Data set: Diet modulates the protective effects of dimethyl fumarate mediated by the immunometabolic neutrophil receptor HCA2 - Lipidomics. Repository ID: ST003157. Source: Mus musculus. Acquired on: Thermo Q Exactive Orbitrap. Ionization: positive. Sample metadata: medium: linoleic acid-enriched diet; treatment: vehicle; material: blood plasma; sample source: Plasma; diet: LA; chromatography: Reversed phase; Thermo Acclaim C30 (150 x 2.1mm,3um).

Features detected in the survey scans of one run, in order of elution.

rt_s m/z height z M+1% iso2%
710 1608.196 4.0e6 1 103 -
710 1590.173 3.4e6 1 46 -
710 1229.408 3.2e6 2 118 -
710 791.612 2.6e6 - - -
710 797.659 2.2e6 - - -
710 2087.005 1.7e6 1 77 105
710 1642.183 1.6e6 - - -
710 1682.202 1.5e6 - - -
710 1692.194 1.3e6 1 130 -
710 2006.985 1.3e6 1 104 -
710 1675.684 1.2e6 2 107 -
710 1621.696 1.2e6 - - -
713 794.607 1.2e7 1 57 -
713 1240.402 7.0e6 2 156 -
713 796.583 5.4e6 - - -
713 1532.200 4.3e6 1 93 46
713 1634.706 2.7e6 2 181 -
713 835.098 2.3e6 - - -
713 1688.180 1.9e6 1 99 -
713 1274.396 1.8e6 2 144 -
713 1221.897 1.8e6 - - -
713 1680.199 1.5e6 2 122 -
713 1615.202 1.5e6 - - -
713 1584.224 1.2e6 - - -
713 1286.899 1.2e6 - - -
713 1655.192 1.2e6 - - -
713 1603.219 1.1e6 - - -
716 1621.195 8.1e6 - - -
716 1558.216 6.9e6 1 110 52
716 1714.194 3.5e6 1 114 64
716 1227.395 2.7e6 2 115 -
716 1554.183 2.1e6 1 82 -
716 1194.893 1.9e6 1 43 -
716 1207.399 1.6e6 2 131 -
716 1614.698 1.5e6 - - -
716 605.551 1.2e6 - - -
716 1214.891 1.2e6 - - -
716 816.588 1.0e6 - - -
716 1667.189 1.0e6 2 103 -
716 927.588 9.1e5 - - -
716 1270.387 7.8e5 - - -
716 1782.186 7.4e5 - - -
716 1261.388 7.3e5 - - -
719 742.573 5.0e6 1 42 -
719 1580.197 4.3e6 1 88 78
719 851.576 2.1e6 - - -
719 613.557 9.3e5 - - -
719 1686.172 6.6e5 - - -
719 834.680 6.2e5 - - -
722 846.598 6.6e6 1 51 -
722 876.569 2.4e6 1 55 18
722 970.574 1.9e6 1 63 -
722 892.558 1.3e6 1 59 -
722 916.601 1.1e6 - - -
722 754.575 1.0e6 - - -
722 1246.906 9.2e5 - - -
722 771.640 9.2e5 - - -
722 1468.890 8.3e5 1 108 -
722 1106.552 5.8e5 - - -
722 1490.870 4.4e5 - - -
725 919.575 1.5e6 - - -
725 1038.560 8.6e5 1 68 -
725 834.534 4.9e5 - - -
725 821.589 4.3e5 - - -
725 1371.872 3.9e5 - - -
728 1375.075 1.5e6 1 100 45
728 1607.189 9.8e5 - - -
728 1747.166 5.7e5 1 76 -
728 676.529 4.6e5 - - -
728 1310.069 4.1e5 - - -
728 804.591 3.1e5 - - -
731 631.567 1.1e7 1 47 11
731 794.570 6.7e6 1 45 -
731 908.623 4.2e6 1 47 17
731 563.465 3.5e6 1 38 -
731 629.551 2.7e6 1 52 -
731 1401.091 2.4e6 1 87 43
731 806.567 1.7e6 1 47 -
731 653.551 1.5e6 1 51 -
731 833.585 1.3e6 - - -
731 816.551 1.0e6 - - -
731 780.552 9.5e5 1 59 -
731 1335.082 9.3e5 - - -
731 1725.189 5.6e5 1 98 -
731 1349.060 4.2e5 1 100 -
731 709.515 3.2e5 - - -
733 770.570 7.0e6 1 50 -
733 702.544 4.0e6 1 47 12
733 549.488 3.0e6 1 39 -
733 913.578 2.9e6 1 65 26
733 637.556 2.3e6 1 45 -
733 639.497 1.8e6 - - -
733 584.526 1.4e6 1 44 -
733 848.610 1.3e6 1 34 -
733 792.553 1.0e6 - - -
733 724.527 8.7e5 - - -
733 822.539 6.9e5 - - -
733 733.559 4.4e5 - - -
733 746.513 4.3e5 - - -
733 773.588 3.5e5 - - -
